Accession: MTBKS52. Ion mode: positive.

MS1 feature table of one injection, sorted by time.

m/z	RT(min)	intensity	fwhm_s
165.987	10.28	9.1e0	4
376.311	10.28	7.4e0	3
497.309	10.29	2.7e1	3
477.281	10.30	1.8e1	4
111.983	10.30	1.6e1	8
101.073	10.30	1.5e1	6
169.979	10.30	1.3e1	19
114.977	10.30	8.7e0	3
112.516	10.31	1.2e1	5
171.994	10.31	1.1e1	5
660.360	10.31	1.0e1	3
236.933	10.31	5.1e0	5
569.238	10.32	8.1e0	6
519.144	10.32	4.1e0	5
135.115	10.32	1.0e1	4
153.983	10.32	8.1e0	6
110.518	10.32	6.1e0	3
114.018	10.32	5.1e0	5
110.966	10.33	5.1e0	3
139.991	10.34	2.2e1	9
335.254	10.34	1.9e1	7
153.132	10.34	4.1e0	9
149.139	10.34	3.0e0	4
699.355	10.35	2.7e1	3
115.966	10.35	2.1e1	20
182.977	10.35	1.5e1	4
191.183	10.36	1.2e1	3
142.997	10.36	4.1e0	4
146.977	10.36	3.0e0	3
140.994	10.37	1.3e1	8
381.251	10.37	1.1e1	5
100.013	10.37	1.0e1	6
110.018	10.38	3.7e1	12
112.519	10.38	1.3e1	6
156.971	10.38	1.1e1	4
154.992	10.39	1.8e1	4
337.232	10.39	1.0e1	4
286.129	10.39	7.1e0	2
149.021	10.39	3.0e0	4
390.320	10.40	1.4e1	7
102.014	10.40	6.1e0	6
368.154	10.41	1.6e1	4
520.279	10.42	2.8e1	4
696.415	10.43	1.6e1	4
733.289	10.43	1.3e1	3
110.525	10.43	5.1e0	5
208.936	10.44	3.0e0	4
677.378	10.45	2.2e1	4
705.332	10.45	1.4e1	8
633.289	10.45	7.1e0	4
367.645	10.46	2.4e1	3
515.317	10.46	1.8e1	6
169.985	10.46	1.0e1	4
114.076	10.46	6.1e0	5
101.071	10.47	1.0e1	4
113.513	10.47	3.0e0	3
335.259	10.49	3.8e1	8
695.410	10.49	3.8e1	8
110.020	10.49	3.0e1	11
128.953	10.49	3.3e1	15
677.370	10.49	1.3e1	7
733.295	10.50	1.2e1	3
577.280	10.51	1.0e1	4
112.519	10.52	1.6e1	19
568.215	10.52	6.1e0	4
366.151	10.53	2.3e1	5
381.259	10.53	5.1e0	3
661.385	10.53	4.1e0	6
153.984	10.53	4.1e0	4
497.318	10.54	3.9e1	4
492.275	10.54	1.6e1	8
114.974	10.54	6.1e0	3
696.417	10.55	1.1e1	3
115.968	10.56	2.1e1	12
701.339	10.56	1.0e1	3
112.957	10.58	1.3e1	4
101.509	10.59	7.1e0	10
147.965	10.59	6.1e0	3
159.963	10.60	1.0e1	4
100.010	10.60	9.1e0	4
171.986	10.60	9.0e0	4
142.963	10.60	5.7e0	4
176.979	10.60	4.1e0	5
181.123	10.60	4.1e0	5
100.954	10.60	3.0e0	4
117.936	10.60	9.0e0	2
113.011	10.61	1.2e1	4
275.206	10.61	6.1e0	4
262.237	10.62	5.1e0	4
577.262	10.63	6.1e0	7
141.964	10.64	3.7e1	3
241.885	10.64	1.9e1	4
165.996	10.64	7.1e0	4
678.389	10.64	5.1e0	3
112.960	10.65	1.2e1	5
617.248	10.65	6.1e0	4
694.401	10.66	3.0e1	4
731.291	10.66	2.2e1	5
102.026	10.66	9.6e0	3
139.022	10.66	4.1e0	4
